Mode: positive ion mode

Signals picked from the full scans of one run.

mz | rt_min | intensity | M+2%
600.546 | 16.57 | 3.2e1 | -
574.526 | 16.57 | 3.2e1 | -
629.571 | 16.57 | 2.6e1 | -
677.670 | 16.57 | 2.6e1 | -
571.491 | 16.57 | 2.2e1 | -
649.636 | 16.58 | 3.7e1 | -
645.608 | 16.58 | 3.4e1 | -
663.463 | 16.58 | 1.9e1 | -
664.672 | 16.59 | 4.5e1 | -
146.986 | 16.59 | 4.2e1 | -
628.578 | 16.59 | 3.2e1 | -
671.613 | 16.59 | 2.7e1 | -
532.481 | 16.59 | 2.5e1 | -
732.727 | 16.59 | 1.9e1 | -
701.632 | 16.59 | 1.8e1 | -
541.565 | 16.59 | 1.8e1 | -
380.330 | 16.59 | 1.3e1 | -
550.535 | 16.60 | 4.7e1 | -
633.604 | 16.60 | 3.9e1 | -
658.625 | 16.60 | 3.7e1 | -
577.544 | 16.60 | 3.4e1 | -
528.550 | 16.60 | 1.7e1 | -
550.526 | 16.61 | 4.7e1 | -
595.590 | 16.61 | 3.6e1 | -
567.566 | 16.61 | 3.4e1 | -
217.108 | 16.61 | 2.9e1 | -
661.640 | 16.61 | 2.8e1 | -
707.652 | 16.61 | 2.8e1 | -
529.421 | 16.61 | 2.6e1 | -
547.498 | 16.61 | 2.4e1 | -
556.587 | 16.61 | 2.1e1 | -
751.519 | 16.61 | 1.7e1 | -
457.333 | 16.61 | 1.4e1 | -
259.156 | 16.61 | 9.1e0 | -
877.691 | 16.61 | 8.5e0 | -
551.530 | 16.62 | 3.1e1 | -
184.992 | 16.62 | 2.5e1 | -
641.571 | 16.62 | 2.5e1 | -
498.501 | 16.62 | 1.6e1 | -
751.699 | 16.62 | 1.4e1 | -
552.556 | 16.63 | 4.2e1 | -
655.585 | 16.63 | 1.8e1 | -
143.963 | 16.63 | 1.8e1 | -
557.469 | 16.63 | 1.8e1 | -
141.985 | 16.63 | 1.5e1 | -
626.214 | 16.63 | 1.4e1 | -
764.517 | 16.63 | 1.2e1 | -
384.365 | 16.63 | 9.1e0 | -
634.613 | 16.63 | 5.0e1 | -
588.536 | 16.63 | 4.4e1 | -
635.621 | 16.63 | 3.4e1 | -
561.518 | 16.63 | 2.8e1 | -
485.387 | 16.63 | 2.6e1 | -
684.620 | 16.63 | 2.5e1 | -
273.170 | 16.63 | 2.4e1 | -
140.995 | 16.63 | 1.1e1 | -
583.474 | 16.63 | 1.0e1 | -
676.506 | 16.63 | 9.1e0 | -
662.645 | 16.64 | 4.2e1 | -
698.659 | 16.64 | 2.0e1 | -
558.481 | 16.64 | 1.7e1 | -
129.989 | 16.64 | 1.4e1 | -
482.389 | 16.64 | 1.2e1 | -
527.535 | 16.64 | 1.1e1 | -
331.217 | 16.64 | 9.1e0 | -
621.615 | 16.65 | 3.6e1 | -
640.570 | 16.65 | 2.3e1 | -
597.608 | 16.65 | 2.3e1 | -
341.268 | 16.65 | 2.0e1 | -
601.552 | 16.65 | 2.0e1 | -
473.344 | 16.65 | 1.9e1 | -
143.966 | 16.65 | 1.7e1 | -
542.556 | 16.65 | 1.7e1 | -
511.494 | 16.65 | 1.6e1 | -
553.548 | 16.66 | 2.5e1 | -
512.526 | 16.66 | 2.2e1 | -
523.503 | 16.66 | 1.9e1 | -
578.570 | 16.67 | 4.5e1 | -
607.590 | 16.67 | 3.9e1 | -
617.578 | 16.67 | 3.3e1 | -
623.630 | 16.67 | 3.1e1 | -
600.548 | 16.67 | 2.9e1 | -
443.338 | 16.67 | 2.4e1 | -
707.714 | 16.67 | 1.3e1 | -
624.629 | 16.68 | 4.9e1 | -
182.196 | 16.68 | 4.4e1 | -
664.656 | 16.68 | 3.5e1 | -
261.149 | 16.68 | 3.5e1 | -
666.657 | 16.68 | 3.4e1 | -
661.631 | 16.68 | 2.4e1 | -
704.701 | 16.68 | 2.4e1 | -
535.499 | 16.68 | 2.3e1 | -
492.457 | 16.68 | 1.8e1 | -
700.646 | 16.68 | 3.3e1 | -
401.287 | 16.68 | 3.3e1 | -
615.545 | 16.68 | 2.9e1 | -
102.086 | 16.68 | 2.5e1 | -
563.528 | 16.68 | 2.4e1 | -
562.534 | 16.69 | 4.6e1 | -
590.569 | 16.69 | 4.2e1 | -
714.680 | 16.69 | 2.1e1 | -
519.464 | 16.69 | 2.0e1 | -
440.368 | 16.69 | 1.6e1 | -
646.626 | 16.70 | 5.1e1 | -
357.266 | 16.70 | 4.7e1 | -
579.557 | 16.70 | 3.5e1 | -
674.653 | 16.70 | 3.4e1 | -
520.486 | 16.70 | 3.0e1 | -
487.369 | 16.70 | 2.7e1 | -
574.535 | 16.70 | 2.6e1 | -
670.626 | 16.70 | 2.4e1 | -
103.959 | 16.70 | 2.2e1 | -
679.486 | 16.70 | 8.4e0 | -
581.589 | 16.71 | 3.9e1 | -
601.536 | 16.71 | 3.3e1 | -
672.640 | 16.71 | 3.2e1 | -
397.325 | 16.71 | 1.1e1 | -
498.406 | 16.71 | 1.1e1 | -
631.603 | 16.72 | 3.7e1 | -
563.537 | 16.72 | 3.3e1 | -
570.600 | 16.72 | 2.2e1 | -
545.475 | 16.72 | 2.0e1 | -
573.495 | 16.72 | 1.9e1 | -
691.475 | 16.72 | 1.3e1 | -
694.503 | 16.72 | 1.2e1 | -
689.541 | 16.72 | 1.1e1 | -
614.568 | 16.73 | 3.5e1 | -
415.291 | 16.73 | 3.3e1 | -
518.465 | 16.73 | 1.7e1 | -
603.559 | 16.73 | 4.2e1 | -
645.599 | 16.73 | 3.7e1 | -
658.618 | 16.73 | 3.2e1 | -
600.531 | 16.73 | 3.1e1 | -
217.109 | 16.73 | 2.4e1 | -
535.484 | 16.73 | 2.3e1 | -
598.552 | 16.73 | 2.0e1 | -
459.334 | 16.73 | 1.4e1 | -
632.603 | 16.74 | 4.7e1 | -
565.552 | 16.74 | 3.8e1 | -
445.320 | 16.74 | 3.6e1 | -
567.570 | 16.74 | 3.5e1 | -
671.623 | 16.74 | 2.7e1 | -
537.516 | 16.74 | 2.6e1 | -
668.645 | 16.74 | 2.5e1 | -
136.024 | 16.74 | 1.7e1 | -
675.670 | 16.74 | 1.6e1 | -
574.525 | 16.75 | 4.0e1 | -
652.680 | 16.75 | 2.9e1 | -
654.599 | 16.75 | 2.6e1 | -
407.336 | 16.75 | 1.3e1 | -
756.714 | 16.75 | 1.3e1 | -
167.040 | 16.75 | 1.1e1 | -
139.993 | 16.75 | 1.1e1 | -
590.570 | 16.76 | 4.7e1 | -
624.649 | 16.76 | 4.1e1 | -
609.608 | 16.76 | 4.1e1 | -
666.670 | 16.76 | 3.6e1 | -
509.487 | 16.76 | 1.8e1 | -
129.988 | 16.76 | 1.5e1 | -
568.577 | 16.77 | 4.6e1 | -
630.584 | 16.77 | 3.8e1 | -
443.333 | 16.77 | 2.9e1 | -
703.576 | 16.77 | 2.0e1 | -
585.506 | 16.77 | 2.0e1 | -
705.523 | 16.77 | 1.5e1 | -
124.088 | 16.77 | 1.3e1 | -
488.394 | 16.77 | 1.2e1 | -
540.553 | 16.78 | 3.9e1 | -
687.651 | 16.78 | 2.8e1 | -
532.475 | 16.78 | 2.2e1 | -
112.020 | 16.78 | 1.2e1 | -
500.524 | 16.78 | 1.1e1 | -
664.658 | 16.79 | 5.1e1 | -
616.575 | 16.79 | 4.4e1 | -
584.509 | 16.79 | 2.4e1 | -
112.089 | 16.79 | 2.0e1 | -
530.467 | 16.79 | 1.7e1 | -
577.404 | 16.79 | 1.2e1 | -
768.701 | 16.79 | 1.1e1 | -
676.673 | 16.79 | 4.1e1 | -
615.551 | 16.79 | 3.6e1 | -
313.244 | 16.79 | 2.7e1 | -
629.568 | 16.79 | 2.4e1 | -
558.486 | 16.79 | 2.1e1 | -
564.555 | 16.80 | 5.1e1 | -
414.268 | 16.80 | 4.9e1 | -
661.630 | 16.80 | 3.8e1 | -
565.541 | 16.80 | 3.1e1 | -
544.477 | 16.80 | 1.8e1 | -
704.526 | 16.80 | 1.1e1 | -
782.700 | 16.80 | 9.1e0 | -
173.079 | 16.80 | 9.1e0 | -
638.640 | 16.81 | 5.1e1 | -
621.599 | 16.81 | 5.0e1 | -
617.569 | 16.81 | 3.9e1 | -
526.536 | 16.81 | 3.4e1 | -
570.478 | 16.81 | 1.8e1 | -
691.693 | 16.81 | 1.8e1 | -
545.476 | 16.81 | 1.7e1 | -
493.451 | 16.81 | 1.6e1 | -
406.329 | 16.82 | 4.2e1 | -
704.692 | 16.82 | 3.6e1 | -
673.632 | 16.82 | 3.3e1 | -
512.512 | 16.82 | 3.2e1 | -
663.644 | 16.82 | 2.8e1 | -
508.492 | 16.82 | 2.5e1 | -
556.581 | 16.82 | 2.2e1 | -
533.487 | 16.82 | 1.8e1 | -
804.578 | 16.82 | 1.3e1 | -
577.541 | 16.83 | 3.5e1 | -
628.576 | 16.83 | 3.5e1 | -
670.619 | 16.83 | 3.4e1 | -
643.597 | 16.83 | 2.6e1 | -
669.615 | 16.83 | 2.2e1 | -
338.340 | 16.84 | 3.6e1 | -
678.680 | 16.84 | 3.6e1 | -
496.486 | 16.84 | 2.2e1 | -
250.183 | 16.84 | 2.2e1 | -
743.656 | 16.84 | 1.6e1 | -
554.563 | 16.84 | 4.8e1 | -
536.170 | 16.84 | 4.7e1 | -
581.582 | 16.84 | 3.6e1 | -
534.505 | 16.84 | 3.0e1 | -
555.603 | 16.84 | 9.1e0 | -
357.262 | 16.85 | 3.9e1 | -
537.168 | 16.85 | 3.2e1 | -
657.600 | 16.85 | 2.9e1 | -
612.642 | 16.85 | 2.1e1 | -
538.174 | 16.85 | 1.9e1 | -
136.027 | 16.85 | 1.3e1 | -
658.628 | 16.86 | 4.7e1 | -
338.346 | 16.86 | 4.7e1 | -
510.506 | 16.86 | 3.7e1 | -
575.522 | 16.86 | 3.4e1 | -
570.464 | 16.86 | 2.4e1 | -
679.701 | 16.86 | 2.1e1 | -
682.641 | 16.86 | 2.1e1 | -
480.432 | 16.86 | 1.4e1 | -
518.469 | 16.86 | 1.3e1 | -
740.730 | 16.86 | 1.2e1 | -
595.592 | 16.87 | 4.2e1 | -
642.595 | 16.87 | 3.3e1 | -
649.630 | 16.87 | 3.0e1 | -
560.513 | 16.87 | 3.0e1 | -
616.451 | 16.87 | 1.5e1 | -
903.732 | 16.87 | 1.1e1 | -
182.194 | 16.88 | 4.9e1 | -
609.615 | 16.88 | 4.1e1 | -
672.626 | 16.88 | 3.9e1 | -
528.434 | 16.88 | 2.2e1 | -
149.027 | 16.88 | 2.1e1 | -
607.581 | 16.89 | 4.7e1 | -
602.562 | 16.89 | 4.1e1 | -
589.546 | 16.89 | 3.6e1 | -
690.685 | 16.89 | 3.5e1 | -
357.268 | 16.89 | 3.5e1 | -
603.549 | 16.89 | 3.2e1 | -
597.610 | 16.89 | 2.5e1 | -
750.541 | 16.89 | 2.4e1 | -
487.367 | 16.89 | 2.4e1 | -
579.556 | 16.90 | 4.5e1 | -
550.537 | 16.90 | 4.4e1 | -
635.622 | 16.90 | 4.1e1 | -
509.486 | 16.90 | 2.1e1 | -
555.567 | 16.90 | 2.1e1 | -
473.359 | 16.90 | 1.9e1 | -
339.354 | 16.90 | 1.5e1 | -
735.559 | 16.90 | 1.0e1 | -
406.331 | 16.90 | 3.2e1 | -
549.517 | 16.90 | 2.7e1 | -
217.109 | 16.90 | 2.6e1 | -
671.622 | 16.90 | 2.2e1 | -
644.614 | 16.91 | 4.4e1 | -
591.572 | 16.91 | 3.5e1 | -
663.654 | 16.91 | 3.4e1 | -
537.508 | 16.91 | 3.1e1 | -
750.521 | 16.91 | 2.7e1 | -
519.456 | 16.91 | 2.3e1 | -
707.696 | 16.91 | 1.9e1 | -
619.446 | 16.91 | 1.9e1 | -
497.491 | 16.91 | 1.7e1 | -
698.634 | 16.91 | 1.6e1 | -
544.487 | 16.91 | 1.6e1 | -
732.733 | 16.91 | 1.5e1 | -
621.611 | 16.92 | 4.8e1 | -
660.642 | 16.92 | 4.2e1 | -
617.567 | 16.92 | 3.6e1 | -
563.536 | 16.92 | 3.6e1 | -
633.622 | 16.92 | 3.5e1 | -
539.537 | 16.92 | 2.8e1 | -
217.113 | 16.92 | 2.6e1 | -
521.479 | 16.92 | 2.2e1 | -
543.452 | 16.92 | 1.9e1 | -
545.483 | 16.92 | 1.8e1 | -
522.498 | 16.93 | 3.8e1 | -
672.649 | 16.93 | 3.7e1 | -
656.596 | 16.93 | 3.5e1 | -
103.959 | 16.93 | 2.0e1 | -
742.711 | 16.93 | 1.7e1 | -
540.543 | 16.94 | 4.4e1 | -
600.541 | 16.94 | 3.2e1 | -
689.651 | 16.94 | 2.3e1 | -
273.175 | 16.94 | 2.2e1 | -
484.481 | 16.94 | 2.1e1 | -
494.462 | 16.94 | 2.0e1 | -
112.085 | 16.94 | 1.5e1 | -
734.562 | 16.94 | 1.3e1 | -
124.092 | 16.94 | 1.3e1 | -
676.669 | 16.95 | 4.4e1 | -
591.559 | 16.95 | 3.7e1 | -
765.489 | 16.95 | 3.6e1 | -
551.528 | 16.95 | 3.3e1 | -
415.297 | 16.95 | 2.6e1 | -
103.956 | 16.95 | 2.3e1 | -
583.608 | 16.95 | 2.2e1 | -
693.490 | 16.95 | 1.2e1 | -
430.334 | 16.95 | 1.0e1 | -
619.583 | 16.95 | 4.7e1 | -
672.633 | 16.95 | 4.1e1 | -
764.531 | 16.95 | 2.5e1 | -
520.479 | 16.95 | 2.4e1 | -
721.596 | 16.95 | 2.3e1 | -
265.963 | 16.95 | 1.7e1 | -
604.576 | 16.96 | 5.2e1 | -
577.555 | 16.96 | 3.5e1 | -
553.551 | 16.96 | 2.9e1 | -
546.497 | 16.96 | 2.8e1 | -
520.494 | 16.96 | 2.2e1 | -
556.575 | 16.96 | 2.2e1 | -
102.089 | 16.96 | 2.0e1 | -
518.466 | 16.96 | 1.3e1 | -
147.938 | 16.96 | 1.0e1 | -
628.489 | 16.96 | 9.6e0 | -
607.584 | 16.97 | 5.2e1 | -
575.535 | 16.97 | 3.4e1 | -
548.509 | 16.97 | 3.3e1 | -
571.485 | 16.97 | 2.4e1 | -
392.295 | 16.97 | 2.3e1 | -
541.553 | 16.97 | 1.8e1 | -
489.338 | 16.97 | 1.7e1 | -
542.558 | 16.97 | 1.7e1 | -
760.749 | 16.97 | 1.7e1 | -
903.730 | 16.97 | 1.0e1 | -
683.617 | 16.98 | 2.8e1 | -
657.601 | 16.98 | 2.8e1 | -
341.270 | 16.98 | 1.9e1 | -
707.498 | 16.98 | 1.6e1 | -
618.597 | 16.99 | 5.1e1 | -
649.642 | 16.99 | 4.3e1 | -
393.302 | 16.99 | 2.5e1 | -
171.152 | 16.99 | 1.1e1 | -
603.548 | 17.00 | 3.7e1 | -
374.306 | 17.01 | 2.4e1 | -
701.670 | 17.01 | 1.7e1 | -
386.308 | 17.01 | 8.6e0 | -
284.185 | 17.01 | 3.7e1 | -
303.310 | 17.01 | 2.7e1 | -
704.702 | 17.02 | 3.8e1 | -
687.656 | 17.02 | 2.4e1 | -
718.713 | 17.02 | 2.4e1 | -
685.446 | 17.02 | 2.4e1 | -
528.418 | 17.02 | 2.1e1 | -
635.610 | 17.03 | 4.5e1 | -
633.606 | 17.03 | 4.2e1 | -
546.491 | 17.03 | 3.1e1 | -
539.528 | 17.03 | 2.4e1 | -
653.674 | 17.03 | 2.2e1 | -
507.475 | 17.03 | 2.0e1 | -
583.500 | 17.03 | 2.0e1 | -
666.594 | 17.03 | 1.8e1 | -
495.468 | 17.03 | 1.7e1 | -
789.577 | 17.03 | 1.4e1 | -
489.423 | 17.03 | 1.2e1 | -
672.651 | 17.04 | 4.4e1 | -
577.537 | 17.04 | 3.6e1 | -
146.987 | 17.04 | 3.4e1 | -
651.646 | 17.04 | 3.1e1 | -
547.504 | 17.04 | 2.9e1 | -
569.585 | 17.04 | 2.9e1 | -
598.533 | 17.04 | 2.6e1 | -
954.602 | 17.04 | 2.2e1 | -
414.280 | 17.04 | 1.4e1 | -
666.682 | 17.05 | 4.4e1 | -
401.289 | 17.05 | 4.3e1 | -
615.561 | 17.05 | 3.5e1 | -
570.599 | 17.05 | 3.3e1 | -
680.714 | 17.05 | 2.5e1 | -
102.096 | 17.05 | 2.4e1 | -
533.492 | 17.05 | 2.1e1 | -
424.368 | 17.05 | 1.7e1 | -
357.262 | 17.06 | 4.9e1 | -
574.529 | 17.06 | 4.4e1 | -
586.533 | 17.06 | 4.3e1 | -
960.590 | 17.06 | 3.8e1 | -
567.562 | 17.06 | 3.6e1 | -
673.630 | 17.06 | 3.6e1 | -
627.543 | 17.06 | 3.2e1 | -
611.631 | 17.06 | 3.1e1 | -
559.492 | 17.06 | 3.0e1 | -
313.238 | 17.06 | 2.7e1 | -
